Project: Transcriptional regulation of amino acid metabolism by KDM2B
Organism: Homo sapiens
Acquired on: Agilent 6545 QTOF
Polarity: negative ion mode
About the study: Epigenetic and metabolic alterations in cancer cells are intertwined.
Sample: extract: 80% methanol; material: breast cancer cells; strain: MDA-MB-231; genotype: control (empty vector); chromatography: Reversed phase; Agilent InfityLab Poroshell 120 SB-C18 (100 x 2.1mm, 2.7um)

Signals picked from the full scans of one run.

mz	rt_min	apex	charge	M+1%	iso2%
605.0042	14.61	8.9e4	-	-	-
607.0210	14.61	6.0e4	-	-	-
627.0266	14.61	4.9e4	-	-	-
681.0391	14.61	3.6e4	-	-	-
623.0141	14.61	3.6e4	-	-	-
501.0371	14.62	9.5e4	-	-	-
599.0155	14.62	7.4e4	-	-	-
464.9991	14.62	7.3e4	-	-	-
643.0424	14.62	7.0e4	-	-	-
361.0104	14.62	4.9e4	-	-	-
160.9754	14.62	4.6e4	-	-	-
673.0315	14.62	4.3e4	-	-	-
384.9919	14.62	4.7e4	-	-	-
396.9911	14.62	4.6e4	-	-	-
464.3026	14.63	9.3e4	1	33	-
315.1819	14.63	7.7e4	-	-	-
543.0264	14.63	7.0e4	-	-	-
693.0389	14.64	7.4e4	-	-	-
507.0070	14.64	6.6e4	-	-	-
509.0243	14.64	6.5e4	-	-	-
691.0207	14.64	4.3e4	-	-	-
238.0369	14.64	3.9e4	-	-	-
609.0195	14.65	5.7e4	-	-	-
463.0207	14.65	5.4e4	-	-	-
725.0437	14.65	4.7e4	-	-	-
179.0136	14.66	1.7e5	-	-	-
647.0138	14.66	7.2e4	-	-	-
282.9815	14.66	7.2e4	-	-	-
679.0211	14.66	6.7e4	-	-	-
430.9945	14.66	5.9e4	-	-	-
439.1194	14.66	5.5e4	1	27	-
411.0074	14.66	5.5e4	-	-	-
416.9981	14.67	7.3e4	-	-	-
587.0138	14.68	1.4e5	-	-	-
406.9950	14.68	5.7e4	-	-	-
607.0205	14.68	5.4e4	-	-	-
377.0044	14.68	4.4e4	-	-	-
623.0345	14.69	3.6e4	-	-	-
545.0238	14.70	7.3e4	-	-	-
423.2399	14.70	6.1e4	1	23	-
627.0494	14.70	4.6e4	-	-	-
353.1359	14.71	4.3e4	-	-	-
313.2390	14.71	1.2e5	1	23	-
397.1088	14.71	7.8e4	1	27	-
419.0125	14.71	6.0e4	-	-	-
575.0345	14.71	5.5e4	-	-	-
301.0122	14.71	4.5e4	-	-	-
603.0472	14.71	3.6e4	-	-	-
637.0118	14.72	9.0e4	-	-	-
541.0121	14.72	5.7e4	-	-	-
474.8803	14.72	3.7e4	-	-	-
647.0554	14.73	7.8e4	-	-	-
286.9967	14.73	4.0e4	-	-	-
103.0230	14.74	8.1e4	-	-	-
241.1811	14.74	5.1e4	-	-	-
561.0174	14.76	6.8e4	-	-	-
465.0177	14.76	6.3e4	1	19	-
475.0209	14.76	5.8e4	-	-	-
403.0204	14.76	4.0e4	-	-	-
659.0137	14.76	3.6e4	-	-	-
502.9950	14.77	7.5e4	-	-	-
613.0315	14.77	7.1e4	-	-	-
675.0499	14.77	6.7e4	-	-	-
187.1331	14.77	6.5e4	-	-	-
535.0203	14.77	6.3e4	-	-	-
358.2323	14.77	5.8e4	-	-	-
363.0073	14.77	4.0e4	-	-	-
703.0425	14.77	3.7e4	-	-	-
341.1792	14.78	1.8e5	1	20	-
665.0441	14.78	7.4e4	-	-	-
495.0272	14.78	5.9e4	-	-	-
335.0728	14.78	5.7e4	-	-	-
419.0320	14.78	5.7e4	-	-	-
283.1916	14.79	1.4e5	1	22	-
293.0689	14.79	4.0e4	-	-	-
329.1971	14.80	5.4e4	-	-	-
395.0131	14.80	4.0e4	-	-	-
661.0319	14.81	8.1e4	-	-	-
697.0496	14.81	7.0e4	1	22	-
497.0246	14.81	6.4e4	-	-	-
711.0277	14.81	6.0e4	-	-	-
540.9917	14.81	4.8e4	-	-	-
357.2281	14.82	2.4e5	-	-	-
287.2233	14.82	1.1e5	1	28	-
535.0022	14.82	6.9e4	-	-	-
623.0355	14.82	4.9e4	-	-	-
102.9554	14.83	7.8e4	-	-	-
385.0108	14.83	3.7e4	-	-	-
285.2071	14.83	1.1e5	1	22	-
629.0644	14.83	5.9e4	-	-	-
180.9880	14.83	5.8e4	-	-	-
659.0544	14.83	4.5e4	-	-	-
707.0541	14.83	3.9e4	-	-	-
651.0283	14.84	9.8e4	-	-	-
201.1491	14.84	5.9e4	-	-	-
477.0173	14.84	5.2e4	-	-	-
371.0150	14.84	4.0e4	-	-	-
649.0104	14.84	3.7e4	-	-	-
647.0555	14.85	6.7e4	-	-	-
533.0052	14.85	6.5e4	-	-	-
343.2129	14.85	5.4e4	-	-	-
415.0024	14.85	4.1e4	-	-	-
561.0361	14.86	7.7e4	-	-	-
701.0223	14.86	7.1e4	-	-	-
595.0217	14.86	6.4e4	-	-	-
545.0055	14.86	6.0e4	-	-	-
393.0172	14.86	3.9e4	-	-	-
615.0484	14.88	8.5e4	-	-	-
531.0075	14.88	7.2e4	-	-	-
497.0059	14.88	6.0e4	-	-	-
161.0444	14.88	4.9e4	-	-	-
287.1218	14.89	2.4e5	-	-	-
683.0331	14.89	7.4e4	-	-	-
503.0141	14.89	6.4e4	-	-	-
543.0080	14.89	5.8e4	-	-	-
521.0239	14.89	5.8e4	-	-	-
775.0407	14.89	3.9e4	-	-	-
533.0420	14.90	6.5e4	-	-	-
499.0021	14.90	6.1e4	-	-	-
511.1409	14.90	4.4e4	-	-	-
334.9960	14.90	4.3e4	-	-	-
561.0174	14.93	5.9e4	-	-	-
160.9755	14.93	4.6e4	-	-	-
500.9988	14.94	5.9e4	-	-	-
475.0209	14.94	5.5e4	-	-	-
430.9945	14.94	4.8e4	-	-	-
164.9264	14.94	3.6e4	-	-	-
333.0782	14.95	1.1e5	-	-	-
180.8988	14.95	5.3e4	-	-	-
415.0800	14.95	5.0e4	-	-	-
315.2540	14.95	4.0e4	-	-	-
393.0980	14.95	9.6e4	1	27	-
547.0206	14.95	7.2e4	-	-	-
459.0088	14.95	4.9e4	-	-	-
671.0357	14.95	4.0e4	-	-	-
541.0121	14.96	6.1e4	-	-	-
593.0257	14.96	4.8e4	-	-	-
617.0050	14.96	4.3e4	-	-	-
206.0496	14.97	9.3e4	-	-	-
743.0349	14.97	4.4e4	-	-	-
299.2594	14.97	3.7e4	-	-	-
697.0501	14.98	5.5e4	-	-	-
540.9919	14.98	5.4e4	-	-	-
377.2576	14.98	4.8e4	-	-	-
447.0270	14.98	4.8e4	-	-	-
729.0180	14.98	4.8e4	-	-	-
413.0246	14.98	3.8e4	-	-	-
565.0120	14.99	8.6e4	-	-	-
533.0052	14.99	6.5e4	-	-	-
645.0390	14.99	5.2e4	-	-	-
415.0211	14.99	4.0e4	-	-	-
647.0140	15.00	6.2e4	-	-	-
502.9950	15.00	5.8e4	-	-	-
501.0372	15.00	5.4e4	-	-	-
479.0148	15.00	4.5e4	-	-	-
677.0462	15.00	3.8e4	-	-	-
667.0218	15.00	3.7e4	-	-	-
469.0289	15.01	6.0e4	-	-	-
477.0173	15.02	4.8e4	-	-	-
715.0411	15.03	6.4e4	-	-	-
535.0022	15.03	6.4e4	-	-	-
505.9890	15.03	4.4e4	-	-	-
458.9897	15.03	4.1e4	-	-	-
249.1529	15.05	5.9e4	-	-	-
584.9991	15.05	5.1e4	-	-	-
285.1260	15.06	2.4e5	1	16	-
287.2233	15.06	9.6e4	1	16	-
647.0554	15.06	5.8e4	-	-	-
565.0499	15.06	5.5e4	-	-	-
679.0607	15.06	5.5e4	-	-	-
273.2075	15.06	3.8e4	-	-	-
311.2233	15.07	9.3e4	-	-	-
241.1811	15.07	6.4e4	-	-	-
563.0335	15.07	5.9e4	-	-	-
437.0037	15.07	5.1e4	-	-	-
595.0421	15.07	4.9e4	-	-	-
561.0174	15.08	6.0e4	1	19	-
385.0114	15.08	3.6e4	-	-	-
615.0483	15.09	6.0e4	-	-	-
415.0020	15.09	4.3e4	-	-	-
296.6170	15.09	4.3e4	-	-	-
617.0256	15.10	4.8e4	-	-	-
622.9951	15.10	4.3e4	-	-	-
695.0335	15.11	4.5e4	-	-	-
341.1791	15.12	1.0e5	1	26	-
345.1689	15.12	8.7e4	1	28	-
501.0360	15.12	5.4e4	-	-	-
381.0181	15.12	4.6e4	-	-	-
464.9985	15.12	4.2e4	-	-	-
483.1088	15.13	9.7e4	-	-	-
466.9955	15.13	5.1e4	-	-	-
353.1799	15.13	4.9e4	-	-	-
585.0181	15.13	4.5e4	-	-	-
463.0014	15.13	4.5e4	-	-	-
382.5512	15.13	3.6e4	-	-	-
215.1649	15.14	3.3e5	1	12	-
615.0075	15.14	6.4e4	-	-	-
343.2130	15.16	2.7e5	1	19	-
421.0111	15.16	5.0e4	-	-	-
233.1546	15.17	3.8e5	1	16	-
243.1963	15.17	2.3e5	1	18	-
284.2229	15.17	4.9e4	-	-	-
673.0313	15.17	4.1e4	-	-	-
180.8987	15.18	5.2e4	-	-	-
687.0050	15.18	4.3e4	-	-	-
603.0077	15.18	4.2e4	-	-	-
311.1322	15.19	1.2e5	-	-	-
631.0211	15.19	5.8e4	-	-	-
621.0373	15.19	5.5e4	-	-	-
541.0120	15.19	5.3e4	-	-	-
545.0237	15.19	5.1e4	-	-	-
287.0395	15.19	4.2e4	-	-	-
413.0046	15.19	3.9e4	-	-	-
625.0309	15.19	3.8e4	-	-	-
761.0249	15.19	3.7e4	-	-	-
447.0855	15.20	3.0e5	1	31	-
461.0796	15.20	2.8e5	1	25	29
493.0912	15.20	2.6e5	1	25	-
539.1126	15.20	9.6e4	1	45	-
538.1168	15.20	8.5e4	-	-	-
469.1107	15.20	8.3e4	1	26	-
638.1584	15.20	7.5e4	2	81	-
851.2124	15.20	6.9e4	1	70	-
553.1297	15.20	6.6e4	-	-	-
351.0089	15.20	6.1e4	-	-	-
525.0312	15.20	6.0e4	1	50	-
565.0121	15.20	5.9e4	-	-	-
663.0283	15.20	5.5e4	-	-	-
747.0457	15.20	5.2e4	-	-	-
345.0614	15.20	4.8e4	-	-	-
313.0790	15.20	4.6e4	-	-	-
654.9998	15.20	4.5e4	-	-	-
471.0081	15.20	4.5e4	-	-	-
552.1334	15.20	3.9e4	-	-	-
411.0081	15.20	3.8e4	-	-	-
381.1070	15.21	7.8e4	-	-	-
669.0159	15.21	7.7e4	-	-	-
483.0081	15.21	6.5e4	-	-	-
615.0481	15.21	5.9e4	-	-	-
563.0139	15.21	5.8e4	-	-	-
733.0286	15.21	5.8e4	1	20	-
547.0027	15.21	5.3e4	-	-	-
488.9988	15.21	5.1e4	-	-	-
507.0272	15.21	4.2e4	-	-	-
435.0075	15.21	4.0e4	-	-	-
751.0186	15.21	3.8e4	-	-	-
591.0080	15.21	3.8e4	-	-	-
351.1850	15.22	6.2e4	-	-	-
647.0137	15.22	5.6e4	1	30	-
577.0126	15.22	4.9e4	-	-	-
617.0036	15.22	4.9e4	-	-	-
557.0046	15.22	4.8e4	-	-	-
793.0311	15.22	3.7e4	-	-	-
537.1205	15.22	3.7e4	-	-	-
679.0204	15.23	5.5e4	-	-	-
535.0204	15.23	5.4e4	-	-	-
719.0134	15.23	5.0e4	-	-	-
584.9988	15.23	4.8e4	-	-	-
511.0017	15.23	4.8e4	-	-	-
677.0455	15.23	4.3e4	-	-	-
349.0720	15.24	7.4e4	-	-	-
497.0045	15.24	4.7e4	-	-	-
589.0315	15.24	4.1e4	-	-	-
395.0135	15.24	3.6e4	-	-	-
160.9754	15.25	4.9e4	-	-	-
478.9958	15.25	4.1e4	-	-	-
635.0150	15.25	3.7e4	-	-	-
393.0178	15.25	3.7e4	-	-	-
311.2232	15.26	1.2e5	1	17	-
102.9553	15.26	8.5e4	-	-	-
498.2907	15.27	2.0e5	1	34	-
103.0230	15.27	8.6e4	-	-	-
227.1648	15.27	4.9e4	-	-	-
445.0105	15.27	4.4e4	-	-	-
241.1809	15.28	5.0e4	-	-	-
765.0356	15.28	4.1e4	-	-	-
283.1916	15.29	1.1e5	1	17	-
340.1876	15.29	8.6e4	-	-	-
527.0143	15.29	5.1e4	-	-	-
557.0243	15.29	4.3e4	-	-	-
521.0043	15.30	5.0e4	-	-	-
511.0018	15.30	4.6e4	-	-	-
507.0074	15.30	4.5e4	-	-	-
243.1601	15.30	3.7e4	-	-	-
547.0206	15.31	5.6e4	-	-	-
617.0248	15.31	4.5e4	-	-	-
461.0049	15.31	3.7e4	-	-	-
269.1311	15.33	2.8e5	1	16	-
466.9955	15.33	4.8e4	-	-	-
713.0227	15.33	4.4e4	-	-	-
509.0052	15.33	4.0e4	-	-	-
215.1649	15.33	4.0e4	-	-	-
539.0148	15.33	3.9e4	-	-	-
364.0680	15.33	3.9e4	-	-	-
349.0720	15.34	6.5e4	-	-	-
247.1701	15.34	5.5e4	-	-	-
327.2175	15.34	4.7e4	-	-	-
681.0167	15.34	4.5e4	-	-	-
463.0224	15.34	4.3e4	-	-	-
451.0382	15.34	3.8e4	-	-	-
381.0184	15.35	4.7e4	-	-	-
540.9919	15.35	4.6e4	-	-	-
475.0210	15.35	4.3e4	-	-	-
500.9980	15.35	4.3e4	-	-	-
521.0244	15.35	3.8e4	-	-	-
478.9959	15.36	3.6e4	-	-	-
409.1081	15.37	1.0e5	1	27	-
222.0247	15.37	5.1e4	-	-	-
611.0332	15.37	3.7e4	-	-	-
469.0287	15.38	5.7e4	-	-	-
525.0176	15.38	4.9e4	-	-	-
501.0370	15.38	4.2e4	-	-	-
533.0045	15.38	4.1e4	-	-	-
521.0044	15.38	3.7e4	-	-	-
551.0135	15.39	4.5e4	-	-	-
257.0057	15.39	4.0e4	-	-	-
548.9982	15.40	4.5e4	-	-	-
615.0066	15.41	4.7e4	-	-	-
541.0120	15.41	4.1e4	-	-	-
559.0025	15.41	4.0e4	-	-	-
192.9284	15.41	3.6e4	-	-	-
255.1964	15.42	8.2e4	-	-	-
503.0148	15.42	3.9e4	-	-	-
145.0280	15.42	8.3e4	-	-	-
584.9985	15.43	4.6e4	-	-	-
399.0274	15.44	5.9e4	-	-	-
497.0057	15.44	4.0e4	-	-	-
647.0139	15.45	3.9e4	-	-	-
268.9857	15.45	3.6e4	-	-	-
355.1953	15.46	8.2e4	-	-	-
497.0245	15.46	4.2e4	-	-	-
339.2003	15.47	8.3e4	-	-	-
547.0206	15.47	4.7e4	-	-	-
243.1963	15.47	3.6e4	-	-	-
448.3074	15.48	1.7e5	1	27	-
287.2233	15.48	6.7e4	-	-	-
615.0067	15.48	4.8e4	-	-	-
443.0152	15.48	4.0e4	-	-	-
267.1601	15.49	9.3e4	-	-	-
579.0086	15.49	4.1e4	-	-	-
613.0315	15.49	3.7e4	-	-	-
351.0479	15.51	4.8e4	-	-	-
305.1870	15.52	1.6e5	1	18	-
102.9553	15.52	7.5e4	-	-	-
371.0147	15.52	4.1e4	-	-	-
591.0271	15.52	3.6e4	-	-	-
441.0983	15.53	2.5e5	1	26	-
262.1815	15.53	6.6e4	-	-	-
453.2868	15.54	2.2e5	1	28	-
407.2812	15.54	1.2e5	1	29	-
361.1081	15.55	6.0e4	-	-	-
498.2908	15.55	5.3e4	-	-	-
797.0430	15.55	3.7e4	-	-	-
453.0990	15.56	1.2e5	1	31	-
129.0545	15.56	4.9e4	-	-	-
579.0287	15.56	3.7e4	-	-	-
451.0025	15.57	4.4e4	-	-	-
215.1649	15.57	6.4e4	-	-	-
299.2227	15.57	4.2e4	-	-	-
363.0723	15.57	3.9e4	-	-	-
241.1810	15.58	5.9e4	-	-	-
256.1920	15.58	4.5e4	-	-	-
341.1791	15.59	2.1e5	1	21	-
529.0111	15.59	3.8e4	-	-	-
160.9754	15.60	4.6e4	-	-	-
255.2330	15.62	1.1e5	1	18	-
577.0113	15.62	3.6e4	-	-	-
343.2130	15.63	4.7e4	-	-	-
547.0207	15.63	3.9e4	-	-	-
257.2122	15.64	1.0e5	-	-	-
409.0937	15.64	6.4e4	1	37	-
351.0088	15.64	5.7e4	-	-	-
180.8987	15.65	5.5e4	-	-	-
315.2539	15.66	1.5e5	1	20	-
551.0330	15.68	3.9e4	-	-	-
351.1929	15.69	3.1e5	1	21	-
341.1642	15.69	2.1e5	1	20	29
453.2866	15.69	3.7e4	-	-	-
313.2386	15.70	1.6e5	1	18	-
234.1854	15.70	5.3e4	-	-	-
243.1963	15.70	4.2e4	-	-	-
357.2279	15.70	4.1e4	-	-	-
287.0395	15.71	4.1e4	-	-	-
287.2233	15.72	2.7e5	1	20	-
188.9323	15.75	4.0e4	-	-	-
103.0230	15.76	7.8e4	-	-	-
293.1796	15.76	7.1e4	-	-	-
192.9282	15.76	4.0e4	-	-	-
761.0256	15.77	3.9e4	-	-	-
257.2121	15.78	1.4e5	1	19	-
250.0570	15.79	1.6e5	-	-	-
283.1373	15.79	3.7e4	-	-	-
311.2233	15.80	7.2e4	-	-	-
459.0646	15.80	1.9e5	1	29	30
291.0073	15.80	1.2e5	-	-	-
229.1806	15.81	3.2e5	1	14	-
201.0219	15.81	5.6e4	-	-	-
547.0206	15.84	4.0e4	-	-	-
351.0090	15.85	5.8e4	-	-	-
293.0690	15.85	5.1e4	-	-	-
